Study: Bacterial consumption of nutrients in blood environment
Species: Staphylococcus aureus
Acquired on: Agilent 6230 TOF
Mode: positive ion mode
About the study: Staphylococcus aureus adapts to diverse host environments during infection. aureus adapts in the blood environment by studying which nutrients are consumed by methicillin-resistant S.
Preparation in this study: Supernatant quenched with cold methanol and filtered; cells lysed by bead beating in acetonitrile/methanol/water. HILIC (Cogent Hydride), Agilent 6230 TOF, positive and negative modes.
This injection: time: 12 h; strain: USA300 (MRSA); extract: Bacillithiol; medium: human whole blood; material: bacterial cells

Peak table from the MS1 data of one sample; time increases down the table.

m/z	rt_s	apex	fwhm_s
273.093	926	7.7e3	8
196.094	927	1.3e4	50
781.692	927	9.1e3	34
272.094	927	8.5e3	24
1071.577	927	8.2e3	9
238.119	927	7.9e3	6
182.069	928	1.6e4	16
952.511	928	1.6e4	156
1071.452	928	7.7e3	7
257.132	929	8.4e3	15
263.173	929	8.2e3	15
285.105	931	1.1e4	9
350.325	932	1.0e4	7
198.115	933	1.5e4	92
104.061	933	8.6e3	47
248.095	934	1.2e4	25
295.206	935	1.7e4	20
172.088	935	7.9e3	9
249.101	936	1.3e4	5
222.111	936	1.0e4	15
288.112	937	8.8e3	80
92.067	938	1.5e4	177
171.084	938	1.2e4	6
132.100	939	1.5e4	39
236.100	939	9.6e3	17
173.032	940	3.5e4	211
104.059	940	9.3e3	17
305.120	940	8.7e3	6
252.992	941	1.6e4	31
113.048	941	1.1e4	133
76.033	942	2.2e4	10
112.553	942	1.8e4	134
171.074	942	1.2e4	21
249.095	942	1.2e4	13
145.008	942	7.9e3	14
143.065	943	5.0e4	158
74.528	943	1.4e4	197
248.091	943	1.4e4	18
176.042	943	1.4e4	196
170.072	943	1.3e4	15
279.096	943	1.2e4	5
272.967	943	1.1e4	194
270.105	943	1.0e4	8
231.108	944	4.3e4	586
228.100	944	3.1e4	123
211.092	944	2.5e4	160
193.083	944	2.2e4	9
283.101	944	1.6e4	23
196.088	944	1.4e4	24
310.059	944	1.2e4	93
208.561	944	8.2e3	168
132.073	945	2.6e4	61
313.995	945	1.6e4	217
205.054	945	1.6e4	26
172.031	945	1.6e4	282
248.085	945	1.5e4	52
315.030	945	1.4e4	107
182.993	945	1.2e4	7
158.082	945	9.3e3	56
235.085	946	1.4e4	6
272.089	946	1.2e4	32
179.541	946	1.2e4	152
232.104	946	1.2e4	24
263.092	947	2.1e4	113
237.104	947	1.6e4	9
192.056	947	1.5e4	52
302.971	947	1.3e4	44
310.053	947	9.0e3	6
326.979	947	7.9e3	8
203.062	948	2.2e4	34
233.076	948	1.7e4	7
175.031	948	1.5e4	83
252.022	948	1.4e4	297
335.036	948	1.4e4	392
273.070	948	1.1e4	10
327.077	948	9.4e3	15
362.980	948	9.3e3	21
193.087	949	2.2e4	26
56.976	949	1.7e4	169
276.993	949	1.0e4	96
276.085	949	8.9e3	83
287.089	950	1.2e4	6
249.091	950	1.1e4	19
150.124	950	1.0e4	26
285.091	951	1.1e4	7
216.077	951	9.8e3	29
235.137	951	9.7e3	10
352.963	951	9.1e3	14
277.096	951	9.1e3	28
147.006	952	9.7e3	35
182.113	953	1.8e4	18
92.067	953	1.5e4	22
279.091	953	1.3e4	76
241.103	955	3.7e4	24
246.063	955	2.5e4	164
307.105	955	1.7e4	31
200.029	955	1.4e4	10
185.599	955	9.5e3	32
345.014	955	8.4e3	76
262.094	956	1.3e4	70
352.960	956	8.8e3	7
203.064	957	2.1e4	13
182.071	957	1.9e4	18
322.185	958	1.4e4	29
287.085	958	1.3e4	10
337.053	959	1.2e4	47
251.108	959	8.1e3	8
305.111	960	1.2e4	40
262.091	960	1.1e4	9
229.052	961	1.7e4	6
321.027	961	9.1e3	60
236.096	962	9.2e3	7
219.057	963	9.0e3	111
233.068	964	1.9e4	12
115.082	964	1.3e4	32
171.076	965	1.2e4	5
104.061	965	8.7e3	30
185.596	965	8.1e3	10
223.096	966	1.4e4	9
153.074	966	8.5e3	11
241.099	968	3.7e4	15
205.052	968	1.4e4	21
291.095	969	1.1e4	51
352.959	969	8.6e3	24
221.068	970	1.3e4	9
165.005	970	9.0e3	65
251.105	970	8.0e3	7
322.191	971	1.5e4	23
337.056	971	1.4e4	8
327.076	972	8.1e3	7
123.016	973	2.1e4	10
196.093	973	1.3e4	9
237.098	973	1.1e4	10
92.067	976	1.5e4	107
293.107	977	1.9e4	91
216.079	977	9.3e3	13
232.105	978	1.1e4	37
221.117	979	2.5e4	29
249.091	979	1.0e4	20
147.001	979	8.3e3	6
280.179	980	8.8e3	6
272.093	982	1.2e4	16
273.077	982	1.1e4	30
178.119	982	9.7e3	58
271.111	983	2.8e4	16
322.189	983	1.8e4	6
233.074	983	1.8e4	14
462.216	983	7.8e3	278
307.106	984	1.7e4	37
221.068	984	1.3e4	29
241.095	987	3.5e4	14
285.097	987	1.2e4	22
182.090	989	1.7e4	7
192.058	989	1.3e4	39
277.097	990	8.8e3	21
299.086	990	8.3e3	21
200.020	991	1.7e4	14
115.081	991	1.3e4	7
74.525	992	1.2e4	8
170.074	994	1.4e4	93
285.101	994	1.2e4	12
249.087	994	1.1e4	9
272.098	995	1.2e4	171
251.106	995	1.0e4	16
216.077	995	8.8e3	9
276.995	995	8.4e3	11
241.088	996	3.3e4	6
302.972	997	1.1e4	43
278.214	998	1.7e4	12
159.011	999	3.4e4	192
193.086	999	2.1e4	62
185.597	999	8.9e3	25
322.191	1001	1.4e4	10
270.113	1002	1.1e4	15
172.087	1002	8.9e3	31
277.097	1003	8.8e3	7
150.572	1003	7.9e3	131
249.092	1004	1.0e4	9
147.003	1004	7.8e3	18
251.108	1005	1.1e4	9
216.077	1005	8.5e3	7
280.175	1006	8.1e3	9
241.091	1008	3.4e4	22
288.110	1008	1.2e4	93
299.091	1010	8.3e3	12
337.055	1011	1.3e4	35
153.073	1011	1.0e4	68
216.082	1012	9.0e3	8
237.105	1013	1.6e4	20
310.060	1013	9.9e3	26
223.094	1014	1.8e4	47
270.111	1015	1.4e4	30
321.028	1016	9.8e3	48
327.076	1017	9.5e3	33
276.089	1017	8.4e3	8
182.094	1018	1.9e4	63
171.076	1018	1.3e4	20
252.992	1018	9.5e3	15
104.061	1018	9.0e3	30
273.078	1020	1.1e4	14
